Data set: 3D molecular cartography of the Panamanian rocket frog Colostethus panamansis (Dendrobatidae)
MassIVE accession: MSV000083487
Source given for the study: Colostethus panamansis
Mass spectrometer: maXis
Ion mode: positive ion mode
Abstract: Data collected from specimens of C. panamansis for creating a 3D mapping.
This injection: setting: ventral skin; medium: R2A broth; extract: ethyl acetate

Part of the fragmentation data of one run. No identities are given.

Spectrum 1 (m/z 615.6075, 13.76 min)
97.100[391] 137.053[370] 148.003[395] 158.892[358] 161.090[415] 210.010[707] 236.998[999] 247.187[370] 328.997[399] 336.225[465] 348.208[366] 359.167[354] 431.314[391] 454.939[362] 504.293[387] 557.031[387] 559.539[514] 613.528[465]

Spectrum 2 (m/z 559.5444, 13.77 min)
165.995[708] 175.035[648] 225.099[693] 244.133[865] 281.072[999] 296.923[708] 305.135[932] 321.026[917] 334.197[835] 337.233[746] 346.182[641] 352.131[813] 396.143[693] 404.013[715] 431.429[664] 461.152[708] 503.290[969] 557.451[858]

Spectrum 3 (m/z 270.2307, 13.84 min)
98.060[97] 112.072[56] 123.102[47] 140.106[151] 141.082[59] 141.115[66] 151.075[73] 152.106[46] 167.122[124] 168.101[341] 169.087[107] 179.119[106] 207.150[346] 208.152[163] 225.159[999] 226.154[370] 227.083[84] 230.148[56]

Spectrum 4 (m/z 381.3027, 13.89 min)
112.074[224] 126.089[275] 149.055[174] 166.085[195] 181.103[177] 217.076[125] 225.160[131] 234.114[232] 235.122[165] 236.127[245] 245.078[129] 263.184[187] 279.162[143] 291.171[793] 321.025[495] 322.034[159] 336.228[999] 337.240[148]

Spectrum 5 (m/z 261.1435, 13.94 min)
98.066[451] 109.069[782] 122.091[583] 144.080[512] 161.057[433] 175.094[439] 176.124[433] 185.044[451] 188.112[542] 200.123[445] 205.115[427] 205.149[999] 214.162[674] 259.123[577]

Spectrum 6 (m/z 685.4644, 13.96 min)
131.005[627] 142.093[538] 185.894[516] 239.095[882] 267.020[522] 281.047[633] 311.097[516] 321.027[621] 343.211[666] 360.068[638] 361.028[649] 363.031[616] 447.130[555] 482.995[549] 502.896[666] 615.581[732] 683.447[999] 683.620[710]

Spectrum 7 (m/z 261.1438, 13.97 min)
137.110[625] 147.116[496] 148.084[554] 154.970[599] 174.113[928] 176.107[586] 183.091[612] 202.106[612] 203.149[477] 205.043[464] 219.103[644] 232.827[999] 242.138[432] 243.120[528] 246.158[567] 248.145[638]

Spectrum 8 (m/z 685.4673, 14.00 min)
177.114[604] 189.039[634] 203.124[553] 216.922[999] 226.953[907] 232.890[771] 251.036[634] 269.118[634] 299.025[502] 329.135[964] 345.983[614] 352.231[502] 357.048[502] 414.866[512] 440.982[558] 547.043[512] 683.298[507] 683.401[604]

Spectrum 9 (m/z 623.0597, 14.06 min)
132.986[149] 158.963[347] 216.921[655] 226.949[587] 247.932[158] 331.958[128] 333.948[139] 352.901[138] 393.968[520] 413.980[163] 415.984[213] 455.989[323] 457.994[183] 475.946[136] 477.989[520] 540.005[999] 558.016[393] 559.036[154]

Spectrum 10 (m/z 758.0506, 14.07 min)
101.070[253] 117.094[286] 158.963[317] 216.922[999] 218.913[417] 226.947[973] 232.895[334] 280.963[286] 340.992[269] 352.897[351] 420.879[763] 524.943[250] 552.956[250] 620.898[351] 644.059[272] 691.507[794] 755.626[246] 756.497[522]

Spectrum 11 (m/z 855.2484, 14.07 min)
132.986[240] 135.001[333] 216.922[294] 223.067[282] 226.949[401] 251.033[440] 282.070[249] 299.059[282] 300.067[261] 301.059[279] 321.028[382] 355.069[999] 356.068[425] 357.070[510] 361.025[319] 373.102[278] 429.075[286] 852.549[388]

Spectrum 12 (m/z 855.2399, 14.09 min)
158.968[801] 210.022[452] 216.930[347] 226.950[557] 251.041[392] 268.961[335] 285.012[999] 299.064[447] 312.056[409] 335.959[355] 355.064[694] 356.071[939] 357.063[345] 359.039[392] 361.025[552] 446.901[425] 464.922[362] 739.632[327]

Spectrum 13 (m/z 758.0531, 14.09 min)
158.967[243] 210.020[205] 216.920[754] 218.914[230] 226.949[999] 227.951[251] 284.910[333] 352.897[816] 354.892[229] 362.928[397] 376.980[269] 420.881[593] 430.910[274] 488.868[306] 496.908[218] 556.860[251] 620.883[225] 755.477[221]

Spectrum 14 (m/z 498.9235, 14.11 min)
158.962[999] 159.965[79] 170.951[64] 213.025[54] 226.949[803] 228.956[90] 235.106[55] 249.035[62] 251.081[68] 259.083[54] 296.062[69] 296.146[56] 302.213[69] 310.046[71] 339.022[72] 452.278[90] 496.303[60] 497.383[142]

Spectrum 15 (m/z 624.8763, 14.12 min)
158.965[78] 162.999[17] 216.924[175] 218.921[32] 226.951[248] 331.951[29] 332.939[18] 334.929[17] 352.899[31] 393.967[41] 415.976[27] 455.996[28] 477.992[51] 540.009[92] 541.000[34] 558.015[70] 622.032[999] 623.034[189]

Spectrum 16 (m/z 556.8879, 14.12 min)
133.986[91] 148.974[89] 149.016[168] 156.996[78] 157.021[165] 158.965[946] 184.888[73] 199.987[83] 216.923[999] 218.918[202] 226.952[992] 233.040[72] 282.007[90] 354.972[114] 372.182[71] 490.369[75] 491.086[72] 555.186[72]

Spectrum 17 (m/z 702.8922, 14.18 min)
158.963[186] 160.967[14] 226.952[999] 227.947[17] 228.960[24] 294.941[36] 362.926[137] 363.927[12] 430.915[79] 498.894[14]

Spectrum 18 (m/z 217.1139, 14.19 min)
134.056[742] 136.068[457] 143.114[359] 147.077[453] 148.095[541] 164.099[378] 171.095[378] 174.094[541] 175.099[378] 175.125[383] 176.121[999] 185.109[864] 187.111[369] 188.080[369] 188.095[434] 199.104[439] 199.123[415] 201.136[635]

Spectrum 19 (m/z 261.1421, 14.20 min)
109.101[445] 124.097[383] 154.969[999] 161.091[565] 165.097[394] 172.977[400] 176.112[457] 179.103[714] 186.048[440] 189.093[697] 204.142[582] 207.105[519] 244.086[576] 259.130[383]

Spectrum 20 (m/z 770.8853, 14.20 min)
158.963[146] 226.951[999] 227.955[42] 228.955[14] 294.937[68] 362.927[256] 363.933[12] 430.915[169] 498.902[31] 566.880[11]

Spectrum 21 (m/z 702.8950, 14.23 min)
140.068[25] 158.963[304] 159.033[14] 209.048[13] 226.951[999] 227.950[27] 283.137[25] 292.921[20] 294.943[32] 362.925[142] 364.926[31] 403.300[14] 416.932[15] 429.075[15] 430.912[48] 432.908[16] 498.912[13] 700.340[13]

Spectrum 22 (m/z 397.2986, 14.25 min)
112.074[69] 126.089[73] 149.060[38] 154.962[55] 180.102[38] 194.963[73] 211.119[41] 212.967[95] 222.139[34] 234.115[109] 236.125[53] 244.146[44] 279.165[51] 291.171[866] 292.170[82] 336.228[999] 337.231[202] 338.235[55]

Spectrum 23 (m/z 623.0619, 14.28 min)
289.935[96] 290.929[81] 329.975[66] 331.958[135] 351.961[82] 391.978[62] 393.971[244] 413.971[142] 415.976[196] 455.981[227] 457.987[89] 475.999[278] 477.993[419] 478.987[83] 540.007[999] 541.009[151] 558.023[449] 559.018[59]

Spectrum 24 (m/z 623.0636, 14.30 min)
285.956[46] 289.948[66] 329.954[89] 331.955[121] 333.950[50] 351.957[116] 393.971[227] 395.962[56] 413.977[82] 415.971[125] 455.989[160] 457.993[45] 475.995[234] 477.987[423] 540.004[999] 541.006[160] 558.016[289] 559.027[56]

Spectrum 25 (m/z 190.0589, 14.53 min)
116.067[44] 117.051[44] 120.962[98] 130.090[79] 136.933[137] 138.868[44] 144.044[999] 144.104[53] 145.024[55] 145.048[54] 149.961[51] 150.954[103] 154.942[86] 162.055[968] 168.018[49] 169.038[63] 172.079[44] 180.018[44]

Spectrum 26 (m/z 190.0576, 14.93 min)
116.050[232] 119.941[29] 120.963[25] 130.971[30] 132.041[62] 136.075[34] 137.027[35] 143.081[33] 144.045[999] 145.049[82] 146.047[36] 162.056[473] 163.065[25] 167.074[31] 167.941[26] 172.952[35] 185.074[23] 188.121[26]

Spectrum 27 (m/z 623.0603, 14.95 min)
269.942[52] 287.950[53] 289.946[49] 329.961[54] 331.960[116] 351.964[95] 393.974[215] 413.981[152] 415.978[149] 416.968[48] 455.992[202] 457.986[68] 475.998[221] 477.991[330] 478.994[50] 540.010[999] 541.012[114] 558.019[338]

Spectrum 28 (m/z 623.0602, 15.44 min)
269.942[54] 289.948[92] 331.960[151] 333.954[67] 351.965[95] 353.964[49] 373.970[56] 393.977[272] 413.982[169] 415.981[134] 455.995[235] 457.986[54] 476.000[228] 477.995[372] 478.993[48] 540.010[999] 541.012[125] 558.021[329]

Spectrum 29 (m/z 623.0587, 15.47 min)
269.939[48] 289.944[111] 290.929[63] 331.955[164] 351.963[105] 353.958[54] 393.973[268] 413.979[138] 415.974[167] 455.990[209] 457.984[64] 475.997[205] 477.991[364] 478.990[62] 540.008[999] 541.014[114] 558.017[333] 559.025[62]

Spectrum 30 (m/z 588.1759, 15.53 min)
97.024[98] 110.073[91] 136.062[999] 152.058[92] 154.076[75] 168.002[75] 213.122[100] 227.062[274] 228.065[119] 245.075[72] 263.103[73] 285.108[78] 335.177[86] 363.652[98] 466.149[81] 545.958[72] 558.016[272] 586.050[126]
